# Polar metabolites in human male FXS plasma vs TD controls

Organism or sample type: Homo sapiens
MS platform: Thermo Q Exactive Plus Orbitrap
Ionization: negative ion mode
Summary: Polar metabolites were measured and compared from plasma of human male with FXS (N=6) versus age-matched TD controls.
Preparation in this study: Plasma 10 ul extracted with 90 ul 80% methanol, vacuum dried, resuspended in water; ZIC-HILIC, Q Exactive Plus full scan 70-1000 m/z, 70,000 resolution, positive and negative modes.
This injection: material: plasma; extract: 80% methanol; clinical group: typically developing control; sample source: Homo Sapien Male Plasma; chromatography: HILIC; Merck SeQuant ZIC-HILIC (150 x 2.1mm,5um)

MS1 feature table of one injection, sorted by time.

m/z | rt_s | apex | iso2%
115.050 | 95 | 1.9e5 | -
151.061 | 95 | 1.9e5 | -
140.045 | 95 | 1.7e5 | -
115.014 | 95 | 1.7e5 | -
188.093 | 95 | 1.4e5 | -
176.046 | 95 | 1.4e5 | -
108.032 | 95 | 1.3e5 | -
93.044 | 95 | 1.2e5 | -
149.054 | 95 | 1.2e5 | -
123.066 | 95 | 1.1e5 | -
84.019 | 95 | 1.1e5 | -
158.054 | 95 | 1.0e5 | -
112.003 | 95 | 1.0e5 | -
149.082 | 95 | 9.1e4 | -
144.019 | 95 | 8.9e4 | -
162.041 | 95 | 8.7e4 | -
72.008 | 95 | 8.5e4 | -
115.029 | 95 | 8.2e4 | -
187.098 | 95 | 8.1e4 | -
125.071 | 95 | 8.0e4 | -
160.070 | 95 | 8.0e4 | -
84.044 | 95 | 7.4e4 | -
186.041 | 95 | 7.2e4 | -
174.041 | 95 | 7.0e4 | -
164.065 | 95 | 6.8e4 | -
127.014 | 95 | 6.7e4 | -
92.013 | 95 | 6.5e4 | -
94.040 | 96 | 1.4e5 | -
72.992 | 96 | 1.3e5 | -
123.030 | 96 | 1.2e5 | -
154.061 | 96 | 1.2e5 | -
187.073 | 96 | 9.6e4 | -
151.070 | 96 | 8.6e4 | -
149.071 | 96 | 8.2e4 | -
139.014 | 96 | 8.0e4 | -
197.083 | 96 | 7.6e4 | -
148.039 | 96 | 6.6e4 | -
103.998 | 98 | 7.4e4 | -
90.970 | 98 | 6.4e4 | -
219.088 | 100 | 6.7e4 | -
127.039 | 100 | 6.6e4 | -
495.316 | 105 | 1.1e5 | -
332.174 | 105 | 2.0e5 | -
513.166 | 105 | 8.5e4 | -
280.241 | 106 | 2.6e5 | -
509.331 | 106 | 8.2e4 | -
395.247 | 106 | 1.1e5 | -
439.274 | 106 | 8.2e4 | -
505.336 | 106 | 6.5e4 | -
187.062 | 108 | 4.3e5 | -
183.067 | 108 | 3.1e5 | -
196.062 | 108 | 2.2e5 | -
264.711 | 108 | 2.1e5 | -
169.051 | 108 | 1.9e5 | -
353.216 | 108 | 1.7e5 | -
203.057 | 108 | 1.1e5 | -
661.440 | 108 | 9.8e4 | -
398.937 | 108 | 7.6e4 | -
285.233 | 108 | 7.4e4 | -
222.078 | 108 | 7.3e4 | -
279.735 | 108 | 5.4e5 | -
321.211 | 108 | 3.1e5 | -
534.303 | 108 | 2.5e5 | -
337.206 | 108 | 2.3e5 | -
484.306 | 108 | 2.0e5 | -
584.300 | 108 | 1.8e5 | -
307.195 | 108 | 1.8e5 | -
421.227 | 108 | 1.7e5 | -
381.232 | 108 | 1.6e5 | -
280.743 | 108 | 1.5e5 | -
562.493 | 108 | 1.4e5 | -
351.221 | 108 | 1.4e5 | -
417.211 | 108 | 1.3e5 | -
381.374 | 108 | 1.3e5 | -
266.225 | 108 | 1.1e5 | -
433.215 | 108 | 9.2e4 | -
498.931 | 108 | 8.6e4 | -
367.231 | 108 | 8.0e4 | -
885.551 | 109 | 7.3e5 | -
560.477 | 109 | 6.8e5 | -
309.174 | 109 | 5.6e5 | -
353.201 | 109 | 3.7e5 | -
861.551 | 109 | 2.9e5 | -
857.521 | 109 | 2.6e5 | -
279.164 | 109 | 2.3e5 | -
353.343 | 109 | 1.9e5 | -
265.719 | 109 | 1.9e5 | -
276.210 | 109 | 1.2e5 | -
883.535 | 109 | 1.2e5 | -
294.620 | 109 | 1.1e5 | -
395.389 | 109 | 9.7e4 | -
250.194 | 109 | 7.0e5 | -
282.220 | 109 | 4.0e5 | -
277.719 | 109 | 3.7e5 | -
285.215 | 109 | 3.6e5 | -
591.391 | 109 | 3.5e5 | -
261.215 | 109 | 2.2e5 | -
397.226 | 109 | 2.0e5 | -
303.225 | 109 | 1.5e5 | -
365.343 | 109 | 1.4e5 | -
